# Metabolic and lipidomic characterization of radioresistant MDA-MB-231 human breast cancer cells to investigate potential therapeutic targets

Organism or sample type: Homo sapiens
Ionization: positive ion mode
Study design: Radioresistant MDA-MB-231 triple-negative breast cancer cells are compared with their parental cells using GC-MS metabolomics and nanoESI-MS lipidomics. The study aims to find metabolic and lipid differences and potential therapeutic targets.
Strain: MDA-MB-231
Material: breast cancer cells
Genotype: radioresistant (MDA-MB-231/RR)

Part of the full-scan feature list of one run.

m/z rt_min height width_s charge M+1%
642.1 0.26 2.0e4 4 - -
822.9 0.26 2.4e4 6 - -
768.5 0.26 3.3e4 3 - -
718.4 0.26 2.1e4 9 - -
707.5 0.26 2.0e4 3 - -
629.1 0.27 2.1e4 3 1 65
1034.1 0.27 2.0e4 3 - -
610.0 0.27 3.2e4 1 - -
1009.8 0.27 3.1e4 1 - -
686.5 0.27 2.3e4 3 - -
837.0 0.27 2.2e4 2 - -
824.1 0.27 2.1e4 9 - -
733.3 0.27 3.4e4 1 - -
615.1 0.27 3.4e4 3 - -
784.4 0.27 3.3e4 3 - -
676.1 0.27 3.0e4 7 - -
823.0 0.27 2.3e4 6 - -
591.3 0.27 2.2e4 2 - -
592.5 0.27 4.0e4 6 - -
799.7 0.27 3.7e4 9 - -
590.8 0.27 3.4e4 4 - -
895.4 0.27 3.3e4 3 - -
607.9 0.27 3.1e4 5 - -
821.1 0.27 3.0e4 6 - -
894.9 0.27 2.8e4 8 - -
1037.2 0.27 2.8e4 3 1 78
564.2 0.27 2.5e4 4 - -
581.1 0.27 2.5e4 2 - -
684.9 0.27 2.4e4 7 - -
1028.0 0.27 2.0e4 6 - -
532.1 0.27 3.8e4 5 - -
832.7 0.27 3.1e4 10 - -
985.6 0.27 2.9e4 3 - -
796.5 0.27 2.9e4 3 - -
796.3 0.27 2.7e4 11 - -
686.2 0.27 2.7e4 5 - -
776.3 0.27 2.6e4 8 - -
657.1 0.27 2.3e4 3 - -
770.4 0.27 2.2e4 4 - -
812.9 0.27 2.1e4 6 - -
671.3 0.27 2.0e4 6 - -
782.5 0.28 3.1e4 7 - -
702.4 0.28 2.7e4 2 - -
806.3 0.28 2.6e4 6 - -
810.9 0.28 2.6e4 2 - -
774.4 0.28 2.4e4 2 - -
719.3 0.28 2.4e4 2 - -
596.3 0.28 2.3e4 9 - -
832.0 0.28 3.5e4 2 - -
762.4 0.28 3.1e4 3 - -
798.8 0.28 3.1e4 12 - -
798.7 0.28 2.9e4 5 - -
734.1 0.28 2.4e4 3 - -
643.0 0.28 2.1e4 6 - -
772.8 0.28 2.0e4 4 - -
895.7 0.28 4.0e4 10 - -
784.8 0.28 3.8e4 14 - -
808.5 0.28 2.6e4 5 - -
1034.2 0.28 2.2e4 8 - -
773.2 0.28 2.1e4 4 - -
843.2 0.28 2.0e4 4 1 68
1036.7 0.28 3.9e4 2 - -
896.5 0.28 3.9e4 2 - -
985.3 0.28 3.7e4 5 - -
985.1 0.28 3.4e4 3 - -
809.3 0.28 2.4e4 9 - -
1169.7 0.28 2.2e4 2 1 65
579.7 0.28 2.7e4 4 - -
812.4 0.28 2.3e4 11 - -
735.5 0.28 2.1e4 5 - -
764.4 0.28 2.1e4 5 - -
794.5 0.28 2.0e4 8 - -
594.2 0.29 3.8e4 9 - -
586.1 0.29 3.2e4 4 - -
826.9 0.29 2.4e4 8 - -
565.0 0.29 2.3e4 6 - -
641.4 0.29 2.3e4 2 - -
960.1 0.29 2.2e4 1 - -
1045.7 0.29 2.5e4 1 - -
721.1 0.29 2.5e4 8 - -
719.6 0.29 2.3e4 5 - -
643.0 0.29 2.1e4 8 - -
608.5 0.29 3.8e4 9 - -
814.6 0.29 3.5e4 9 - -
626.7 0.29 2.7e4 11 - -
624.3 0.29 2.6e4 10 - -
826.2 0.29 2.6e4 3 - -
747.3 0.29 2.4e4 4 - -
1041.6 0.29 2.1e4 5 1 87
611.4 0.29 3.6e4 3 - -
775.3 0.29 2.9e4 2 - -
1168.3 0.29 2.2e4 6 - -
504.5 0.29 2.1e4 11 - -
756.7 0.29 2.0e4 3 - -
817.0 0.30 3.8e4 7 - -
774.6 0.30 3.0e4 7 - -
783.6 0.30 2.3e4 11 - -
640.1 0.30 2.3e4 3 - -
522.4 0.30 2.2e4 8 - -
582.8 0.30 2.0e4 8 - -
